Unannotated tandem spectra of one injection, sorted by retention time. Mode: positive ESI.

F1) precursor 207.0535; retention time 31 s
Peak m/z: 174.984 184.970 156.974 146.062 138.963 120.953 84.960 120.045 192.994 158.993 118.063 122.969 104.958 102.970 176.983 166.955
rel_int: 100 29 27 14 12 11 10 8 8 7 7 6 6 5 4 4

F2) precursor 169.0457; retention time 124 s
Peak m/z: 84.960 102.970 142.985 133.980 120.981
rel_int: 100 20 17 9 7

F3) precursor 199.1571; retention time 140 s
Peak m/z: 174.982 176.980 156.972 194.990 158.971 138.964 140.958 192.984 123.116 175.976 120.954 81.070 106.992 125.002 177.977 79.055
rel_int: 100 44 39 21 19 16 11 10 8 7 7 7 6 6 6 5

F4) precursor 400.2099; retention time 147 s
Peak m/z: 110.071 129.101 223.154 251.152 178.131 299.908 84.081 320.887 311.172 224.163 329.893 232.930 359.870 366.877 360.197 102.089 360.875 342.884
rel_int: 100 87 87 56 46 45 41 38 36 30 28 28 25 25 24 24 23 22

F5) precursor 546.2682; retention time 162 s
Peak m/z: 156.077 110.072 235.117 284.125 288.144 423.233 169.095 141.104 157.080 255.143 120.079 546.266 446.864 537.758 268.170 477.739 70.067 111.075
rel_int: 100 75 29 20 18 15 12 12 11 10 8 7 6 6 6 6 6 6

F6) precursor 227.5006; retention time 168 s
Peak m/z: 174.984 184.970 156.975 200.946 145.049 138.965 191.940 166.960 123.117 202.112 202.978 192.995 182.935 120.952 104.957 99.047 173.926 158.989
rel_int: 100 74 48 26 12 10 9 9 9 8 8 7 6 6 6 5 5 5

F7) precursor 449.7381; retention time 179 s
Peak m/z: 120.080 446.261 248.160 191.117 121.083 207.113 147.113 282.144 349.209 181.096 130.086 219.112 129.102 171.112 199.108 103.055
rel_int: 100 16 12 12 11 9 7 6 6 6 5 5 5 5 4 4

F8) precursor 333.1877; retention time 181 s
Peak m/z: 333.189 164.106 312.929 294.918 124.075 276.915 118.087 149.059 308.912 136.073 331.224 120.079
rel_int: 100 12 12 12 7 5 5 4 3 3 3 2

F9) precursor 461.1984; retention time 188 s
Peak m/z: 461.199 459.183 110.071 136.075 120.079
rel_int: 100 38 2 2 2

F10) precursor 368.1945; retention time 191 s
Peak m/z: 368.194 130.064 283.142 170.063 334.110 136.075 344.131 284.153 193.945 202.950 178.119 329.887 58.962 171.057 322.116
rel_int: 100 16 9 3 3 3 2 2 2 2 2 2 1 1 1

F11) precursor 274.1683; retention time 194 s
Peak m/z: 234.954 252.966 216.944 198.933 123.117 81.071 235.954
rel_int: 100 28 18 9 8 5 5

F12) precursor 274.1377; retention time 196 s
Peak m/z: 234.952 120.080 252.962 110.071 216.941 198.930 235.953 103.053
rel_int: 100 37 31 26 17 11 7 6

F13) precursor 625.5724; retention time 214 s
Peak m/z: 622.029 623.032 540.005 624.033 477.989 558.016
rel_int: 100 34 14 6 5 5

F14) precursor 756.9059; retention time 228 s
Peak m/z: 214.118 458.308 756.909 529.224 285.157 186.086 430.157 642.427 400.181 197.091 383.155 316.116 628.296 186.123 245.075 301.113 571.395 512.200
rel_int: 100 41 37 35 31 29 29 29 27 25 22 21 19 19 19 18 17 17

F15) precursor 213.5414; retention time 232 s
Peak m/z: 212.035 108.044 84.960 92.050 172.087 156.011 142.983 93.058 170.053 198.019 161.049 102.969 140.016 133.065 194.949 200.946 65.040 157.066
rel_int: 100 93 81 73 42 40 39 38 33 28 22 22 18 18 18 17 17 16

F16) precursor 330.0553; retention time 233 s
Peak m/z: 156.077 108.043 156.010 142.122 311.082 92.049 230.043 245.104 248.056 154.061 159.063 231.990 202.034 170.053 149.062 218.026 297.901 241.097
rel_int: 100 70 63 52 45 43 35 30 30 29 26 17 15 15 14 14 14 13

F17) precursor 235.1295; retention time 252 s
Peak m/z: 198.928 193.948 216.943 232.937 176.941 201.933 202.952
rel_int: 100 70 64 36 33 26 25

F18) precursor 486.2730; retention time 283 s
Peak m/z: 486.272 428.853 446.861 368.887 484.255 429.856 448.863 447.858 350.875 464.874 392.835 410.843 483.163 135.067 262.922 134.060 430.844 301.905
rel_int: 100 35 21 20 15 8 8 8 7 5 5 4 4 4 4 3 3 3

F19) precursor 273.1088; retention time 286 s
Peak m/z: 234.952 252.961 216.941 198.930 262.924 269.916 260.914 230.932 235.951 95.086
rel_int: 100 49 12 11 8 7 7 6 5 5

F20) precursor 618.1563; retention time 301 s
Peak m/z: 618.157 540.006 559.142 477.988 558.017 560.145 455.987 393.970 475.995 616.163 415.972 413.978 541.009 331.953 353.960 457.982 351.961 395.964
rel_int: 100 70 34 23 22 16 15 13 12 8 8 7 5 5 5 4 4 3

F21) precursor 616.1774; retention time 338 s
Peak m/z: 616.178 557.164 558.167 614.181 555.171 559.170 498.147
rel_int: 100 30 11 7 2 2 1

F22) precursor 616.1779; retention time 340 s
Peak m/z: 616.178 557.164 558.167 614.182 555.168 559.170 498.151
rel_int: 100 32 13 7 2 2 1

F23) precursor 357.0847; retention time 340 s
Peak m/z: 337.070 97.967 115.978 262.918 346.084 133.987 325.082 329.062 328.075 320.053 133.064
rel_int: 100 59 56 29 29 28 25 25 24 23 15

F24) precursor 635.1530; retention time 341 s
Peak m/z: 616.177 617.180 633.180 632.174 557.160 618.186 635.153 614.180 615.180 558.158
rel_int: 100 43 22 13 10 8 6 6 6 5

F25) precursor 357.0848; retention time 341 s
Peak m/z: 337.073 97.967 115.977 325.076 346.075 133.989 151.999 348.081 328.051 338.075 334.075 316.077 329.062
rel_int: 100 47 33 32 25 19 13 12 10 10 10 10 9

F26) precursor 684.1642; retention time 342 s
Peak m/z: 656.170 594.170 521.139 657.172 595.172 437.193 522.144 612.179 539.153 658.174 498.150 438.198 638.156 654.173 613.181 579.149 540.151
rel_int: 100 52 50 43 24 20 19 11 8 7 7 7 6 6 6 5 4

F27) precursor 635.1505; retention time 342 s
Peak m/z: 616.177 617.179 633.183 557.165 632.169 437.193 618.179 614.182 635.155 558.171 225.089 521.150 119.086
rel_int: 100 47 15 12 11 11 9 7 5 5 5 5 4

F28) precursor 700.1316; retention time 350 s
Peak m/z: 672.133 690.143 673.139 691.147 674.144 692.150 688.143 670.144 654.123 663.635 663.128 644.021 616.174
rel_int: 100 82 49 40 13 11 8 7 6 6 6 5 5

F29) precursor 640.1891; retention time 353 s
Peak m/z: 640.191 633.182 590.161 616.169 591.166 611.186 603.170 618.166 629.184 610.687 634.184 604.174 574.159 617.188 557.158 518.114 619.154 631.189
rel_int: 100 17 16 13 12 12 12 11 8 8 8 7 7 7 6 6 6 6

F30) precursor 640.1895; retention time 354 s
Peak m/z: 640.190 618.155 610.685 591.170 603.170 616.175 634.185 590.163 633.173 619.161 629.194 611.188 631.182 586.169 574.167 632.169 631.693 518.145
rel_int: 100 18 16 14 14 14 13 13 11 10 9 8 7 7 7 7 6 6

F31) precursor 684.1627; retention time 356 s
Peak m/z: 656.169 521.139 657.173 594.168 595.172 522.145 680.469 681.463 654.175 612.183 579.144 659.164 638.153 550.181 616.171 613.180 498.146 523.148
rel_int: 100 65 56 47 30 19 18 17 12 11 10 10 10 9 9 8 7 7

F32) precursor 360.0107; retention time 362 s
Peak m/z: 255.232 132.101 256.237 262.918 114.092 329.888 88.074 150.110 338.905 292.905 297.902 269.924 263.923
rel_int: 100 61 16 11 10 9 8 7 7 6 6 6 5

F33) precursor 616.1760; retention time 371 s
Peak m/z: 616.177 557.165 558.168 614.179 255.232 466.217 448.207 555.167 572.157 540.003 303.185 559.170 256.239 449.207 498.155 467.221
rel_int: 100 27 12 8 7 3 3 2 2 2 2 2 2 1 1 1

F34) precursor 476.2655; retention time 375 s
Peak m/z: 255.232 476.266 256.234 405.162 423.173 102.091 352.283
rel_int: 100 24 23 16 13 8 7

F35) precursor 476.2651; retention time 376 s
Peak m/z: 255.232 256.234 476.266 405.165 102.092 423.172 352.285
rel_int: 100 18 17 9 8 8 6

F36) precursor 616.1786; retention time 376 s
Peak m/z: 616.178 557.163 558.167 614.180 540.005 572.158 559.167 255.233 477.983 498.152 455.986 393.973 573.157 555.164 184.073 104.106 281.129 558.022
rel_int: 100 24 13 9 6 3 2 2 2 2 1 1 1 1 1 1 1 1

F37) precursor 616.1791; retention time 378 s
Peak m/z: 616.177 557.167 614.181 558.167 540.008 559.168 477.992 533.451 558.018 572.150 255.235 331.962 555.163 557.084
rel_int: 100 34 12 11 5 4 3 2 2 2 2 2 1 1

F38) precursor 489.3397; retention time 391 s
Peak m/z: 489.340 269.247 419.180 437.188 270.251 446.864 428.853 401.168 420.186 368.887 438.199 439.182 365.145 102.090 308.902 430.851 385.159
rel_int: 100 23 17 8 6 6 6 5 3 3 3 3 2 2 2 2 1

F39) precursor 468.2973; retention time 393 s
Peak m/z: 269.247 270.250 255.228 468.295
rel_int: 100 23 11 5

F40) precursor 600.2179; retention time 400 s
Peak m/z: 283.263 476.236 284.267 494.246 331.215 477.238 504.298 600.219 396.279 313.207 495.246
rel_int: 100 39 24 21 18 15 13 10 7 6 5

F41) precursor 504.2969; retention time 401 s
Peak m/z: 283.263 284.266 504.299 102.091
rel_int: 100 22 21 6

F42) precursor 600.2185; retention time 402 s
Peak m/z: 283.263 476.233 494.249 284.266 331.217 477.242 504.298 313.205 600.223 396.278 495.250
rel_int: 100 34 19 18 14 12 11 10 8 7 6

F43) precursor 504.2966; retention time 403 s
Peak m/z: 283.263 504.297 284.266 102.091
rel_int: 100 23 21 8

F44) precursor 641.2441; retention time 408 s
Peak m/z: 283.263 476.236 600.218 284.266 494.247 477.242 396.276 618.230 601.222 331.215 495.249 313.206 397.283 478.237 619.235
rel_int: 100 55 26 26 21 13 12 11 10 10 6 5 4 4 4

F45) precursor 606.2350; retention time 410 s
Peak m/z: 283.263 606.235 482.253 284.266 340.320 204.028 476.232 483.254 142.939 477.239 494.242 341.324
rel_int: 100 35 33 23 17 15 12 8 5 5 5 4

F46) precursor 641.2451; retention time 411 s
Peak m/z: 283.263 476.236 284.267 600.218 494.244 331.213 477.239 618.229 396.280 601.226
rel_int: 100 50 24 23 22 14 13 11 7 5

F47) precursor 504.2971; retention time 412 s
Peak m/z: 283.264 284.266 504.298 102.091 380.314
rel_int: 100 22 21 9 6

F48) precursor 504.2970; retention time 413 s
Peak m/z: 283.263 284.266 504.297 102.091 206.068 380.314
rel_int: 100 19 18 11 6 6

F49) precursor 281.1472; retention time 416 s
Peak m/z: 176.059 275.151 194.069 174.043 192.052 158.048 156.033 164.058 146.048 128.001 109.991 149.022 257.144 95.086 146.013 102.090 193.948 126.021
rel_int: 100 53 52 42 37 35 32 22 17 15 15 13 12 9 9 8 8 7

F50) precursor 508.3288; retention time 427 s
Peak m/z: 309.280 508.336 310.284 133.083 367.323 424.830
rel_int: 100 20 17 6 5 5

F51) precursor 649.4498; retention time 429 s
Peak m/z: 649.449 647.195 647.699 184.072 633.173 634.179 618.156 646.197 629.184 603.172 297.283 646.684 619.162 589.167 590.157 616.180
rel_int: 100 20 15 13 9 6 4 4 3 3 3 3 3 3 3 2

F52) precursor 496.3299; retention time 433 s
Peak m/z: 283.263 284.264 297.278 496.329 298.282
rel_int: 100 27 24 11 9

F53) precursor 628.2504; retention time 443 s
Peak m/z: 311.294 504.265 312.298 532.327 522.276 628.251 505.274 359.244 523.282 506.266 424.305 341.237
rel_int: 100 38 21 18 16 13 13 12 6 5 5 4

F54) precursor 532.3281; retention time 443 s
Peak m/z: 311.295 532.329 312.298 331.215 102.091 467.200 449.188 408.347 313.204 246.981 228.970
rel_int: 100 30 19 15 14 10 8 7 7 6 6

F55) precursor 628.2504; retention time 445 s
Peak m/z: 311.294 504.267 312.298 532.328 522.277 628.251 359.249 505.274 424.311 341.236 523.282 506.268
rel_int: 100 46 25 18 15 15 13 11 8 8 5 4

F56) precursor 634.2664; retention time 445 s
Peak m/z: 311.294 634.267 510.283 312.297 204.030 368.352 511.287 369.356 142.937 313.298
rel_int: 100 40 38 25 18 17 11 6 5 4

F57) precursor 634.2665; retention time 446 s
Peak m/z: 311.295 634.268 510.284 312.297 204.030 368.353 511.286 369.356 142.939
rel_int: 100 43 37 23 12 11 9 5 4

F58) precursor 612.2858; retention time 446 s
Peak m/z: 532.328 311.294 533.332 534.280 102.091 312.298 534.331 408.347
rel_int: 100 67 27 15 15 14 10 7

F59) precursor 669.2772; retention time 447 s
Peak m/z: 311.294 504.267 628.249 312.298 522.276 505.271 646.264 629.252 359.247 424.311 341.237 647.262 630.253 523.282
rel_int: 100 49 24 22 18 16 11 9 8 8 6 5 4 4

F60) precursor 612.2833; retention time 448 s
Peak m/z: 532.327 311.293 534.277 533.330 312.299 102.091 408.346 534.329 206.069 535.279 438.353 188.059
rel_int: 100 65 25 25 17 10 9 9 6 6 5 4

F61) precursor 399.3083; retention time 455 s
Peak m/z: 399.309 337.204 311.293 338.209 163.017 355.217 331.214 217.106 319.192 313.206 125.000 274.906 292.918 357.989 256.902 311.188 317.204
rel_int: 100 13 9 4 3 3 3 2 2 2 2 2 1 1 1 1 1

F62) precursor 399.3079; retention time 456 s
Peak m/z: 399.308 311.293 337.203 338.205 184.073 292.914 124.998 312.295 331.217 319.196 274.905 86.097 313.206 303.184 357.975
rel_int: 100 22 21 7 7 6 5 5 5 4 4 4 3 3 3

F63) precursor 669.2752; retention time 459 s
Peak m/z: 311.295 504.268 628.253 312.298 522.277 505.274 646.259 629.251 359.245 506.270 424.309 523.281 184.074 283.263 630.254
rel_int: 100 51 24 24 17 14 12 10 7 6 6 5 4 4 4

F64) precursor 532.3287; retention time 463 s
Peak m/z: 311.293 532.329 312.299 102.090 408.348 313.200 331.216 468.222 467.201
rel_int: 100 27 21 14 12 8 8 5 5

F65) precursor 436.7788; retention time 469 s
Peak m/z: 367.193 368.196 371.223 163.015 124.999 181.028 184.071 435.275 389.229 86.099
rel_int: 100 34 21 19 17 16 16 15 13 13

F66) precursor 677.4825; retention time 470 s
Peak m/z: 677.482 184.072 311.289 564.782
rel_int: 100 10 2 1

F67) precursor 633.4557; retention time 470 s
Peak m/z: 633.455 311.294 567.277 510.283 312.299 368.357 585.287 204.031 142.939 511.290 208.154 184.075 494.822 556.149 567.219
rel_int: 100 11 6 4 2 2 2 1 1 1 1 1 1 1 1

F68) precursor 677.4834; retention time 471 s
Peak m/z: 677.483 184.075 535.398
rel_int: 100 15 2

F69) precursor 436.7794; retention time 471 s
Peak m/z: 367.195 368.198 184.076 163.016 172.957
rel_int: 100 27 25 20 11

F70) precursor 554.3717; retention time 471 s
Peak m/z: 554.375 478.331 371.226 389.244 343.193 479.337 506.361 311.299
rel_int: 100 19 15 8 7 7 6 6

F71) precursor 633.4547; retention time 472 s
Peak m/z: 633.454 311.293 567.278 510.279 549.267 511.280 312.294 566.783 512.289 204.033 585.278
rel_int: 100 10 4 3 2 2 2 2 1 1 1

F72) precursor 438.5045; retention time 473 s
Peak m/z: 438.503 367.196 368.199 371.230 124.999 184.075 385.205 359.251 86.098 369.201 154.942 163.015
rel_int: 100 41 12 8 8 6 5 5 5 4 4 4

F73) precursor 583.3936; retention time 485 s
Peak m/z: 583.394 519.260 330.888 538.131 424.833
rel_int: 100 6 4 3 3

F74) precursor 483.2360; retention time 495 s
Peak m/z: 483.238 142.939 480.551 481.551 160.950 329.244 480.468
rel_int: 100 79 63 34 5 4 3

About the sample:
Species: Mus musculus
Mass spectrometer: impact
Preparation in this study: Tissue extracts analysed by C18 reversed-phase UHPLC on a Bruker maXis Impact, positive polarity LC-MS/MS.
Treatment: Candida colonization
Material: uterus
Method: C18 RP-UHPLC positive maXis Impact
